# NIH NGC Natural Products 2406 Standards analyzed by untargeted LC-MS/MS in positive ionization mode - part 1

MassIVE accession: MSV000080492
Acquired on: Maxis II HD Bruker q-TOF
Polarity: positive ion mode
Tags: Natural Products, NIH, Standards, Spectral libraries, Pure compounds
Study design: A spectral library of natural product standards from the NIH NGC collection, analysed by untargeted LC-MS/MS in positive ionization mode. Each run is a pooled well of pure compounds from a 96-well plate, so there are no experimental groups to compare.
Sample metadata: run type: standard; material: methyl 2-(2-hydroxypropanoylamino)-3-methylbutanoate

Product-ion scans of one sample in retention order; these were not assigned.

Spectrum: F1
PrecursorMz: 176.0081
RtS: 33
masses: [76.9985, 77.9941, 86.0028, 95.0096, 95.9992, 97.0029, 100.0661, 104.0121, 116.0031, 118.9447, 125.0105, 134.9766]
heights: [105, 112, 311, 1000, 70, 111, 75, 291, 134, 95, 201, 140]

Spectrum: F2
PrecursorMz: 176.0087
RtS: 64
masses: [76.9998, 86.0052, 86.9934, 95.0103, 96.0018, 97.9930, 104.0124, 108.0114, 108.9964, 109.0223, 116.0052, 146.0092]
heights: [36, 189, 125, 1000, 143, 81, 77, 93, 61, 70, 82, 80]

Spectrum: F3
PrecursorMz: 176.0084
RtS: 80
masses: [76.9918, 77.9908, 85.9931, 86.9918, 95.0090, 95.9979, 102.9502, 104.0126, 107.9873, 112.9909, 116.0033, 122.9634, 125.0131]
heights: [58, 108, 138, 66, 1000, 170, 71, 145, 79, 93, 205, 42, 127]

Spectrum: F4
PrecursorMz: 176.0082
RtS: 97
masses: [76.9883, 86.0037, 86.9934, 87.9972, 94.9848, 95.0088, 95.9949, 96.0115, 104.0141, 107.9929, 116.0050, 125.0112, 127.0063, 147.0075]
heights: [61, 402, 256, 75, 62, 1000, 98, 100, 384, 57, 108, 71, 76, 64]

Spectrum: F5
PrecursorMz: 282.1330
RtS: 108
masses: [140.0698, 154.0907, 166.0573, 167.0566, 168.0650, 178.0892, 179.9541, 182.0811, 183.0869, 192.1111, 206.0755, 264.1228, 265.1290, 282.1314]
heights: [239, 98, 90, 66, 402, 60, 59, 749, 76, 54, 68, 190, 86, 1000]

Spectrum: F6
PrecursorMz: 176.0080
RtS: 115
masses: [76.9998, 77.9910, 80.0146, 81.9946, 85.9813, 86.9917, 95.0097, 96.0045, 97.9958, 104.0130, 110.8510, 116.0074, 125.0147, 146.1015]
heights: [74, 43, 44, 45, 51, 61, 1000, 92, 63, 295, 42, 237, 41, 41]

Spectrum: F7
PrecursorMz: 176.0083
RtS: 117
masses: [76.9995, 85.9236, 86.0034, 86.9939, 87.0296, 95.0083, 95.9981, 100.9383, 104.0137, 116.0052, 118.0011, 125.0119, 134.9764, 146.0056]
heights: [67, 36, 228, 164, 40, 1000, 46, 27, 237, 166, 33, 96, 34, 36]

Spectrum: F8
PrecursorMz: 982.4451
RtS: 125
masses: [236.0811, 248.0839, 251.1066, 264.0783, 265.0836, 279.1012, 280.1077, 281.0817, 281.1102, 296.1035, 311.1272, 312.1319, 328.1542, 329.1571]
heights: [38, 119, 70, 64, 53, 633, 292, 39, 39, 144, 684, 118, 1000, 165]

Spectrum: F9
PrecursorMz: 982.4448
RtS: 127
masses: [248.0831, 251.1105, 264.0730, 279.1017, 280.1065, 281.1104, 296.0992, 311.1311, 328.1540, 329.1579, 339.1533, 437.2127, 656.1550, 707.2752]
heights: [125, 220, 166, 860, 449, 87, 312, 985, 1000, 240, 95, 97, 87, 106]

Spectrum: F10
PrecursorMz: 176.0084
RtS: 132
masses: [76.9999, 77.9847, 86.0042, 86.9969, 87.9933, 95.0092, 103.9688, 104.0137, 105.0115, 116.0042, 118.0023, 118.9917, 125.0191, 146.0060]
heights: [56, 49, 278, 128, 49, 1000, 37, 280, 29, 96, 30, 44, 33, 38]

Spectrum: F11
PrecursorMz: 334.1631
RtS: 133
masses: [109.0552, 140.0680, 143.0851, 144.0414, 168.0655, 182.0491, 182.0805, 183.0896, 192.0689, 193.0539, 196.9636, 258.1100, 295.2898, 334.1678]
heights: [84, 231, 89, 99, 578, 137, 1000, 150, 81, 96, 83, 83, 84, 496]

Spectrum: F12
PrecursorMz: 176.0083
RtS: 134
masses: [85.9223, 86.0039, 94.9643, 95.0082, 96.0012, 100.9349, 104.0149, 105.0130, 107.9858, 116.0070, 117.0005, 125.0135, 146.0065, 147.0122]
heights: [60, 708, 52, 1000, 185, 55, 604, 58, 59, 244, 83, 190, 154, 75]

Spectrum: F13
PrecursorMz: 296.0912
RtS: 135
masses: [89.0390, 116.0489, 121.0314, 144.0453, 146.0616, 147.0449, 174.0553, 175.0610, 176.0687, 236.1336, 238.0902, 266.0818, 279.0890, 296.0927]
heights: [97, 313, 119, 327, 102, 257, 682, 50, 57, 39, 69, 92, 85, 1000]

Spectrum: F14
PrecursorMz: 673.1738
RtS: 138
masses: [230.0223, 245.0449, 246.0499, 247.0543, 263.0543, 287.0557, 319.0810, 320.0858, 337.0932, 338.0972]
heights: [64, 1000, 240, 48, 39, 52, 72, 26, 288, 75]

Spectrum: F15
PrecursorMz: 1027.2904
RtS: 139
masses: [245.0443, 246.0546, 247.0570, 276.8442, 287.0539, 288.0650, 305.0648, 306.0761, 308.0770, 313.0452, 319.0867, 337.0917, 338.0951, 339.1020]
heights: [1000, 214, 85, 39, 69, 50, 64, 80, 35, 34, 128, 462, 71, 50]

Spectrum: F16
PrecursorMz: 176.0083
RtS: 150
masses: [86.0036, 86.9918, 95.0091, 95.9972, 103.9936, 104.0147, 107.9922, 109.9837, 116.0065, 116.1259, 125.0115, 129.0079, 146.0080, 155.0100]
heights: [265, 71, 1000, 73, 53, 381, 60, 48, 299, 63, 122, 48, 132, 52]

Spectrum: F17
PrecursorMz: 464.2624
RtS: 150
masses: [109.1015, 140.0753, 168.0669, 182.0827, 183.0564, 183.0893, 198.0777, 210.0762, 212.0916, 222.1122, 250.1128, 380.2109, 446.2482, 464.2673]
heights: [130, 115, 255, 504, 150, 186, 587, 121, 241, 156, 120, 185, 230, 1000]

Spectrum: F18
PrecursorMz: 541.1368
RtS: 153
masses: [79.0207, 89.0388, 117.0325, 134.0325, 135.0448, 145.0269, 149.0606, 163.0391, 177.0554, 178.0588]
heights: [26, 32, 72, 25, 55, 69, 195, 142, 1000, 74]

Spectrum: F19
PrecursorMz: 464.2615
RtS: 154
masses: [107.0843, 149.0581, 177.0548, 178.0525, 182.0826, 183.0523, 192.0662, 198.0762, 212.0955, 236.1280, 332.1531, 344.1888, 446.2487, 464.2679]
heights: [129, 88, 81, 112, 589, 352, 118, 609, 134, 76, 102, 102, 83, 1000]

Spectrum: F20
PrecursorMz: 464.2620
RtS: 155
masses: [85.0661, 109.1012, 165.0438, 177.0526, 182.0834, 183.0504, 198.0768, 212.0952, 236.0908, 236.1311, 250.1064, 344.1881, 446.2527, 464.2690]
heights: [212, 115, 135, 215, 295, 128, 1000, 261, 121, 139, 145, 125, 335, 967]

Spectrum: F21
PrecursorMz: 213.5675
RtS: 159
masses: [85.8632, 86.0048, 86.9949, 95.0105, 104.0145, 107.0023, 109.9889, 116.0067, 118.0043, 118.9951, 125.0158, 134.9795, 148.9955, 172.9991]
heights: [67, 331, 65, 1000, 95, 62, 56, 49, 45, 49, 77, 58, 56, 58]

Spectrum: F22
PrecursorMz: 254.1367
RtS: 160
masses: [132.0822, 146.0625, 150.0915, 160.0752, 178.0898, 188.0704, 202.0862, 203.0941, 205.0742, 206.0807, 220.0971, 221.1092, 236.1304, 254.1365]
heights: [379, 493, 557, 461, 536, 354, 230, 455, 279, 888, 404, 747, 1000, 284]

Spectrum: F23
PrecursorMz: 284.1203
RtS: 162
masses: [125.0779, 139.0629, 141.0524, 154.0840, 168.0673, 182.0825, 184.0921, 202.0466, 203.0110, 205.1073, 208.0995, 238.1502, 243.0979, 266.1393]
heights: [102, 112, 115, 103, 88, 760, 79, 85, 113, 81, 139, 84, 157, 1000]

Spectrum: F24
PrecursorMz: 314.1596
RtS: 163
masses: [139.0652, 162.0873, 164.0696, 182.0818, 189.0793, 192.0656, 194.0789, 206.0789, 207.0902, 208.0968, 222.1128, 236.1295, 237.1405, 280.1539]
heights: [73, 77, 91, 265, 137, 480, 91, 176, 410, 175, 1000, 133, 225, 328]

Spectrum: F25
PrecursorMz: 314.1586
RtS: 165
masses: [135.0897, 152.9831, 162.0865, 192.0650, 193.0843, 194.0791, 194.1254, 195.1229, 206.0790, 207.0882, 222.1130, 223.1159, 236.1288, 280.1561]
heights: [201, 182, 221, 936, 173, 245, 279, 213, 240, 188, 1000, 234, 200, 264]

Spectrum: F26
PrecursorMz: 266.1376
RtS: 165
masses: [122.0633, 138.0547, 139.0673, 140.0688, 154.0833, 167.0575, 168.0686, 182.0818, 190.0834, 204.1038, 207.0926, 222.1170, 238.1488, 266.1413]
heights: [62, 99, 130, 225, 66, 125, 146, 1000, 89, 106, 142, 85, 100, 710]

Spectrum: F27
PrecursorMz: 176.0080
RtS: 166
masses: [76.9974, 86.0030, 87.1043, 87.9287, 95.0095, 96.0058, 104.0145, 107.0011, 107.9868, 109.9896, 113.0191, 116.0051, 125.0093, 146.0104]
heights: [99, 490, 77, 59, 1000, 218, 504, 64, 51, 51, 50, 297, 133, 88]

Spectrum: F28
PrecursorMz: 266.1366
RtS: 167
masses: [106.0664, 139.0620, 140.0703, 148.0762, 166.0518, 168.0702, 182.0815, 183.0880, 192.0640, 194.0836, 233.1020, 238.1434, 251.1178, 266.1382]
heights: [68, 151, 238, 82, 80, 118, 750, 158, 99, 80, 93, 94, 92, 1000]

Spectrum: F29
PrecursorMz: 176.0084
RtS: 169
masses: [77.9881, 86.0036, 86.9939, 95.0098, 95.9967, 97.9993, 101.0956, 104.0149, 105.0163, 116.0067, 116.9970, 118.9486, 125.0106, 146.0082]
heights: [127, 304, 50, 1000, 36, 42, 53, 513, 89, 213, 42, 68, 41, 67]

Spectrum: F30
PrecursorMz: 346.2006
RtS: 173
masses: [91.0563, 107.0840, 140.0717, 154.0527, 168.0638, 180.0674, 182.0851, 183.0876, 194.0778, 252.1233, 262.1407, 264.1250, 328.1935, 346.2027]
heights: [194, 118, 166, 129, 432, 114, 1000, 375, 155, 157, 144, 117, 284, 235]
